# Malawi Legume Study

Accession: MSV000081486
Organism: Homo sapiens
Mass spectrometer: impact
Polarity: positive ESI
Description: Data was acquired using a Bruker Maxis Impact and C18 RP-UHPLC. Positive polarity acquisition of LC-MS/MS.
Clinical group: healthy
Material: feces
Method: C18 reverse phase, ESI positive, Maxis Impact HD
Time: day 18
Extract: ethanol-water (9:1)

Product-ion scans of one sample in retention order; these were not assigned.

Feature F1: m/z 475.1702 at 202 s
strong (>30%): 299.140 475.172
medium (5-30%): 225.106 271.149 300.141
weak (<5%): 194.101 211.127 212.135 271.103 283.105 301.119

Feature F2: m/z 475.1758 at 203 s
strong (>30%): 299.140
medium (5-30%): 211.126 225.104 241.138 254.118 271.143 300.147
weak (<5%): 197.042 232.082 234.872 238.103 240.118 253.115 257.118 263.177 296.122 302.334 382.144 415.049 422.958 431.964 443.738

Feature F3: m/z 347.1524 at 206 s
strong (>30%): 255.114 301.119
medium (5-30%): 99.048 128.068 168.087 177.014 190.877 192.087 197.081 213.101 227.116 228.131 232.042 241.113 268.088 273.132 283.108 285.042 289.073 301.064 302.004 307.015

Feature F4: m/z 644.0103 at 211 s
strong (>30%): 644.008
medium (5-30%): 122.032 136.086 195.024 223.154 299.139 303.129 309.061 325.889 336.851 353.064 359.383 365.070 447.027 457.086 497.456 526.310 534.861 552.156 583.636 640.995 641.475

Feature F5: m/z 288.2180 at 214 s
strong (>30%): 288.221
medium (5-30%): 85.032 229.109 229.148 265.006 265.039
weak (<5%): 84.966 124.072 127.113 136.009 136.049 159.004 171.015 187.132 188.964 202.030 203.030 231.133 248.902 258.021 265.070 278.989

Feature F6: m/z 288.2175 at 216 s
strong (>30%): 85.035 229.150 288.220
medium (5-30%): 86.038 89.065 90.982 112.999 116.992 125.085 132.982 144.107 159.095 165.076 193.098 206.886 228.913 237.036 239.110 269.119 273.049 283.793 284.090

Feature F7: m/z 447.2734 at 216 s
strong (>30%): 447.272
medium (5-30%): 87.051 101.064 137.105 182.084 185.134 211.022 233.096 247.060 248.126 264.957 299.141 306.019 335.862 338.040 359.253 369.095 397.208 416.965 417.760 431.192 445.209

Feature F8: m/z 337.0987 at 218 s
strong (>30%): 98.978 106.016 184.086 219.010 220.034 232.925 236.032 257.061 261.043 264.917 275.116 279.983 299.122 303.998 306.011 315.110 319.174 320.092 321.166 324.143 326.175 335.269

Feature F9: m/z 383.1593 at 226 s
strong (>30%): 383.164
medium (5-30%): 146.064 154.934 180.068 187.005 197.085 254.885 262.082 271.995 281.022 285.172 301.145 324.094 331.216 336.048 339.208 343.041 351.673 370.006 373.114 374.116 377.070

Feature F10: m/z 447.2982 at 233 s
strong (>30%): 92.007 95.086 99.990 123.008 154.936 177.054 197.139 207.070 252.885 266.179 281.912 297.121 305.225 306.023 316.087 320.029 321.841 330.707 368.014 420.472 432.957 436.326

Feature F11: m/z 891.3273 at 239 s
strong (>30%): 297.125 583.255 584.257 891.337
medium (5-30%): 271.103 288.895 347.915 423.140 442.684 537.150 582.987 583.202 583.653 584.202 585.262 636.998 644.840 668.663 698.449 715.297 759.280 760.317

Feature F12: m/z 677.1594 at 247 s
strong (>30%): 80.059 89.065 102.072 133.090 177.117
medium (5-30%): 87.053 117.091 134.094 146.100 190.122 221.137 235.821 243.155 254.143 280.151 309.189 313.055 391.985 441.234 544.910 655.095 674.938

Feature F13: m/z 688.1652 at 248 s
strong (>30%): 87.049 89.064 133.089 146.098 155.106 177.116 199.130 221.138
medium (5-30%): 80.059 89.049 102.073 117.096 243.161 265.167 278.847 285.052 287.146 309.207 337.178 441.281 459.283 624.135

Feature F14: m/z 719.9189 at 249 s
strong (>30%): 89.064 133.089 177.115
medium (5-30%): 102.071 120.048 124.086 168.111 175.101 199.129 221.142 236.089 243.154 254.127 265.169 272.832 298.165 309.186 321.689 397.254 441.269 571.945 577.308

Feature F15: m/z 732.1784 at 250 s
strong (>30%): 89.065 133.090
medium (5-30%): 102.071 131.072 146.093 155.105 168.102 175.096 177.117 190.121 196.086 221.141 232.130 245.145 257.816 265.162 299.139 300.149 513.294 691.985 730.411 732.178

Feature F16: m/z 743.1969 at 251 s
strong (>30%): 87.049 89.065 124.083 133.091 146.098 177.114 221.140 243.152 297.121 583.258
medium (5-30%): 122.066 131.075 134.097 155.098 161.122 168.112 178.120 188.113 199.127 254.148 265.167 402.969

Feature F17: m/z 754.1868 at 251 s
strong (>30%): 89.064 133.091 166.090 177.112 199.126 221.139 297.127 583.253
medium (5-30%): 87.049 102.070 117.096 146.099 155.102 175.101 240.136 243.153 255.120 277.157 285.844 639.312 640.527 664.176

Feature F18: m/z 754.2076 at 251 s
strong (>30%): 89.063 124.084 133.090 177.116 199.126 297.127 583.258
medium (5-30%): 80.058 87.048 102.072 107.075 117.098 146.096 155.101 175.097 221.134 232.134 243.158 265.167 309.200 584.255 752.695

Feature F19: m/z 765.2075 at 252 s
strong (>30%): 89.064 124.084 133.090 146.100 177.115
medium (5-30%): 80.060 87.047 102.071 107.071 111.077 117.095 155.103 188.110 199.129 210.120 221.141 233.789 265.161 299.141 424.920 585.266 763.430

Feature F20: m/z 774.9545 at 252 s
strong (>30%): 89.064 133.089 177.116 299.141
medium (5-30%): 102.070 146.095 155.103 166.096 191.147 199.128 221.134 232.130 254.154 265.159 272.820 300.143 301.150 303.135 441.278 534.216 601.265 768.098

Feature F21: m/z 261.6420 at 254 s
strong (>30%): 223.122 232.123 241.129 250.129
medium (5-30%): 83.092 86.875 98.994 129.077 147.122 149.083 164.087 170.968 174.069 198.054 205.108 210.136 214.115 215.002 221.072 249.116 250.199 259.128

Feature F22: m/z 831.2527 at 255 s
strong (>30%): 89.065 124.085 133.090 177.114 199.130 221.139
medium (5-30%): 102.070 117.091 131.069 146.099 155.102 166.097 168.112 190.124 212.134 243.154 254.142 265.162 309.194 397.240 429.257 442.265

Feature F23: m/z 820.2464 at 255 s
strong (>30%): 89.064 133.089 155.105 177.117
medium (5-30%): 131.074 134.091 168.110 177.097 191.129 199.130 208.130 212.132 221.119 221.142 243.104 265.166 294.856 582.851 584.142 658.042 743.512 797.116

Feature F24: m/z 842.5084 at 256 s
strong (>30%): 89.065 133.089 177.113
medium (5-30%): 87.049 102.072 113.065 117.094 124.085 131.074 146.097 155.103 163.024 175.093 188.104 199.128 212.129 221.142 265.170 323.870 331.209 353.216 485.295

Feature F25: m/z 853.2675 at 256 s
strong (>30%): 89.064 133.089 177.113 265.164
medium (5-30%): 80.060 102.071 113.063 117.095 124.086 131.074 161.119 168.110 199.125 221.141 234.152 243.153 293.204 301.843 472.279 791.094 842.503 851.731

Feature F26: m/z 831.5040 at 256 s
strong (>30%): 89.064 124.085 133.088 177.114 221.138 265.166
medium (5-30%): 102.074 117.097 134.091 155.104 168.113 199.124 212.134 240.780 243.153 263.146 283.149 309.202 461.543 813.771 825.751 828.757

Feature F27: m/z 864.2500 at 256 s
strong (>30%): 89.064 124.085 133.088 177.114
medium (5-30%): 80.061 113.065 131.075 134.092 137.065 140.079 146.100 166.090 168.106 175.098 221.143 243.158 266.169 347.685 353.207 423.199 778.823 861.230

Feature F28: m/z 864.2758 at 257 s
strong (>30%): 89.064 133.089 177.113 221.141 265.167
medium (5-30%): 87.050 117.095 146.093 155.099 161.118 178.120 188.100 199.127 223.154 243.154 287.171 309.192 331.193 351.201 442.284 861.499 862.752

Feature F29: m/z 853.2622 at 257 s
strong (>30%): 89.066 124.084 133.090
medium (5-30%): 80.062 87.049 117.093 131.075 161.123 168.109 177.115 190.129 221.141 243.155 250.822 277.101 287.177 291.159 306.164 309.190 564.125 680.040 847.623

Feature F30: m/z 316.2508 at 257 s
strong (>30%): 85.034 149.064 316.253
medium (5-30%): 95.065 98.980 98.992 133.102 143.110 155.143 177.132 188.911 231.909 236.151 243.045 253.132 257.172 267.899 272.010 273.143 286.135 306.120 308.971
